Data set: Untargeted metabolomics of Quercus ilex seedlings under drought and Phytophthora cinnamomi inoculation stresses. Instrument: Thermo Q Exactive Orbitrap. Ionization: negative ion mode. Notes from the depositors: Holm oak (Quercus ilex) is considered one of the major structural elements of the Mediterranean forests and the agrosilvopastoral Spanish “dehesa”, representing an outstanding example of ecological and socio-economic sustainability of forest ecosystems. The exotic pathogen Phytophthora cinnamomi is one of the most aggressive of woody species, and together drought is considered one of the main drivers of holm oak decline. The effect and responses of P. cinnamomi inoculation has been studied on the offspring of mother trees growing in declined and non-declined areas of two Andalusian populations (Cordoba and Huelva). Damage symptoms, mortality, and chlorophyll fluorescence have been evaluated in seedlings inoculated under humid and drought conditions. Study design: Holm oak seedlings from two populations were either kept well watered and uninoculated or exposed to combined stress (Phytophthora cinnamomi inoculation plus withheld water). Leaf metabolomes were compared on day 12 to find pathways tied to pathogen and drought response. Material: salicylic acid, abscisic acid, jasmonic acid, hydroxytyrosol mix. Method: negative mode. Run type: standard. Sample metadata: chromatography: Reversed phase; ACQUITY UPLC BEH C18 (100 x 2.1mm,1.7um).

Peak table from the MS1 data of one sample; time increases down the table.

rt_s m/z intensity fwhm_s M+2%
581 150.9475 8.8e4 28 -
583 113.5544 9.3e5 23 -
583 501.1149 1.5e5 15 -
583 314.8733 1.2e5 68 -
583 111.9793 8.6e4 16 -
583 266.1509 7.9e4 13 -
584 365.1397 8.5e5 7 -
584 118.9264 4.8e5 10 -
584 433.1271 2.6e5 7 -
584 143.0348 1.0e5 12 -
584 380.9222 8.3e4 10 -
584 216.9365 8.3e4 12 -
585 468.8962 9.7e4 17 -
585 510.8596 9.5e4 30 -
585 400.9085 8.1e4 5 -
586 98.9390 7.1e5 86 -
586 378.8667 9.3e4 29 -
586 159.9818 7.7e4 10 -
587 284.8773 1.8e5 39 -
587 100.9298 1.4e5 15 -
587 236.9290 9.3e4 13 -
588 309.1526 2.4e5 19 -
588 388.8764 1.5e5 80 -
588 382.9248 1.2e5 39 -
588 115.9221 7.9e4 21 -
589 99.9256 8.8e5 6 -
589 320.8903 3.8e5 147 -
589 336.8553 1.6e5 167 -
589 234.9484 1.1e5 34 -
589 210.9160 9.6e4 11 -
589 456.8620 8.9e4 15 -
589 145.0504 8.8e4 17 -
589 146.9275 8.2e4 12 -
589 204.8881 8.1e4 10 -
589 112.4199 8.3e5 6 -
589 315.2534 4.8e5 5 -
589 560.8851 1.0e5 33 -
589 400.8561 8.7e4 9 -
589 340.8628 7.6e4 12 -
590 250.9025 1.1e5 25 -
